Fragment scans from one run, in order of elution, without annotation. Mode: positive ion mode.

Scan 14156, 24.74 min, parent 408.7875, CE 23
(50.9298,49)|(76.0595,47)|(78.0830,48)|(81.9183,49)|(93.1150,44)|(202.0656,100)|(277.9130,52)|(337.1949,71)|(338.7403,47)|(379.1339,52)

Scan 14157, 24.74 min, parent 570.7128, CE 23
(112.0046,77)|(127.0293,86)|(265.2823,68)|(326.8595,100)|(327.1685,72)|(474.5233,73)

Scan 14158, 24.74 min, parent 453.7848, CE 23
(65.8822,100)|(95.0321,96)|(147.8845,96)

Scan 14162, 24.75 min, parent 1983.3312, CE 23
(245.1861,78)|(326.2475,82)|(489.7104,90)|(982.8770,100)|(1051.2405,95)|(1128.6887,97)

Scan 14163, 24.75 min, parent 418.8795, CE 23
(54.4387,100)|(55.5119,82)|(86.9215,83)|(107.6426,98)|(111.5085,96)|(127.3961,98)|(213.9480,89)|(216.5989,83)|(227.7272,83)|(286.2166,96)

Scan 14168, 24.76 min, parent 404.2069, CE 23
(50.6127,78)|(58.9149,82)|(59.7510,94)|(64.4261,100)|(78.8957,98)|(105.4535,92)|(121.5398,84)|(122.5540,85)

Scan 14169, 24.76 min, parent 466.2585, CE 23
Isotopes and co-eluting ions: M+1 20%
(51.0656,61)|(109.0251,68)|(202.0658,100)|(249.2762,79)|(287.7687,66)|(291.0209,63)|(303.3350,56)|(339.0771,60)|(425.4828,63)|(443.0550,59)

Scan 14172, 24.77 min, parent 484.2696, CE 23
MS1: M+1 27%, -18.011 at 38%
(58.0074,100)|(81.8898,90)|(82.9141,93)|(178.9982,88)|(305.3453,96)|(362.7114,100)

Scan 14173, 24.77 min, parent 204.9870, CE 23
(88.9782,14)|(104.0912,12)|(106.1266,13)|(117.1558,12)|(132.9816,13)|(176.9923,23)|(204.9872,100)

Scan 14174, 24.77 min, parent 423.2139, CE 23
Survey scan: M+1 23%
(53.2651,7)|(69.9882,8)|(71.6506,8)|(180.2847,7)|(184.8623,8)|(397.5034,8)|(423.2141,100)

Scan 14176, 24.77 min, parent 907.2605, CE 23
(142.9023,51)|(165.0631,51)|(178.7859,59)|(202.0888,100)|(267.2830,48)|(360.0953,48)|(496.1088,49)|(604.5607,49)|(606.5244,52)|(797.5773,52)

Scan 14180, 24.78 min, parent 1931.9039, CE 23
(176.4438,49)|(177.3363,47)|(192.4169,57)|(202.0889,100)|(305.0906,54)|(316.3041,57)|(355.8979,50)|(1280.9451,52)|(1305.1096,61)|(1605.2800,63)|(1790.4515,56)

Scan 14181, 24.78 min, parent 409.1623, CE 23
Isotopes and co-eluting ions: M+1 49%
(54.9889,36)|(61.8948,33)|(202.0891,73)|(214.9796,37)|(342.1890,41)|(409.1620,100)

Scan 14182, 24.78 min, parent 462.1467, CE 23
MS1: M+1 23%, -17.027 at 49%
(99.9119,80)|(107.9785,100)|(322.2936,85)|(338.7147,93)

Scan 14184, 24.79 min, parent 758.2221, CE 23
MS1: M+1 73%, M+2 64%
(137.9441,3)|(149.0450,9)|(162.9254,4)|(167.0555,8)|(168.0536,4)|(184.0734,4)|(221.0847,10)|(223.2189,3)|(225.0428,7)|(239.0944,21)|(265.1841,4)|(281.0508,30)|(299.0616,100)|(299.0817,7)|(326.9673,4)|(341.0189,8)|(355.0703,33)|(359.0285,27)|(415.0371,31)|(429.0891,42)|(503.1067,51)|(595.3536,4)

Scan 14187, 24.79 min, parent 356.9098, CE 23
(69.0494,78)|(73.0468,100)|(140.0914,74)|(157.0421,70)|(172.9724,74)

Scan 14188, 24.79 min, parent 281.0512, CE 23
(64.9566,56)|(105.8513,59)|(139.1199,56)|(160.1306,57)|(281.0508,100)

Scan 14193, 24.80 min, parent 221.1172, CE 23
(90.9766,27)|(157.0645,6)|(157.8154,5)|(221.1173,100)

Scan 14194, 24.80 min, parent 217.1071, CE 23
(67.9519,18)|(79.9951,18)|(107.0227,14)|(155.0705,21)|(169.2031,16)|(202.0657,32)|(203.0851,78)|(217.1064,100)

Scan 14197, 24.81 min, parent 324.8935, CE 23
(72.9955,45)|(158.9568,56)|(187.1145,39)|(202.0657,100)|(203.1678,40)|(276.8141,47)

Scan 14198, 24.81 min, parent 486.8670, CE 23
(64.0102,63)|(110.9060,51)|(123.1319,57)|(147.1601,59)|(163.8292,57)|(202.0891,100)|(210.9989,55)|(485.0846,52)

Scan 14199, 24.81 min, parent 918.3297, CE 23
(130.0871,80)|(475.9851,83)|(486.9362,92)|(533.2236,85)|(619.1068,81)|(694.6758,100)

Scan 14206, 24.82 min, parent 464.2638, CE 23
(56.9848,100)|(59.0596,79)|(66.0762,89)|(73.0776,80)|(90.9697,75)|(224.0715,99)|(277.2002,74)|(444.7217,78)

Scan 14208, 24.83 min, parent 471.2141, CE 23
(70.9842,20)|(77.0167,18)|(244.2923,19)|(471.2135,100)

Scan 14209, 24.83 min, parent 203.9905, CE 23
(51.9158,17)|(54.9233,13)|(60.9670,13)|(100.8845,14)|(116.0699,15)|(155.0552,13)|(175.9963,15)|(203.9906,100)

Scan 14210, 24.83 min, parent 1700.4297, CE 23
(150.1270,78)|(157.7462,76)|(199.7983,70)|(213.5409,67)|(223.9104,100)|(248.1804,61)|(255.7194,83)|(349.2507,75)|(504.3009,75)|(533.4901,70)

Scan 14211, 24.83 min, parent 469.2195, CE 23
(59.7401,30)|(61.5791,27)|(62.6061,23)|(63.5720,26)|(68.3944,29)|(71.7874,24)|(74.8150,26)|(107.2910,23)|(110.4236,26)|(111.4732,24)|(148.7119,26)|(163.7350,26)|(191.5397,27)|(469.2191,100)

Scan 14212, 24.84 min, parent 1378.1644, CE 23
(198.7711,87)|(385.7146,94)|(525.1935,87)|(707.2076,100)|(714.0659,81)|(782.1394,94)|(820.4402,79)

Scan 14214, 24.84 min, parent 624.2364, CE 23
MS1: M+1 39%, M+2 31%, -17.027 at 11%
(147.9191,85)|(224.8315,77)|(262.2728,74)|(272.7014,100)|(349.4099,72)|(369.1223,87)|(396.9764,77)

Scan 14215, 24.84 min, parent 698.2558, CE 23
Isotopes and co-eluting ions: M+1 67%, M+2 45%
(95.9463,36)|(113.1151,40)|(180.9930,39)|(239.0951,60)|(295.1044,61)|(369.1220,100)|(526.9297,45)|(561.7022,47)

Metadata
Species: Homo sapiens
Acquired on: Thermo Orbitrap Exploris 240
Preparation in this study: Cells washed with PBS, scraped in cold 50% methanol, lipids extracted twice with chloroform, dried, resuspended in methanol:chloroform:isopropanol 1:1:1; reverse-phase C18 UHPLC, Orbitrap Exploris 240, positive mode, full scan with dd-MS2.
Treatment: mock infection
Strain: HFF-hTERT fibroblasts
Time: 24 hours post infection
Material: cultured fibroblast cells
Sample: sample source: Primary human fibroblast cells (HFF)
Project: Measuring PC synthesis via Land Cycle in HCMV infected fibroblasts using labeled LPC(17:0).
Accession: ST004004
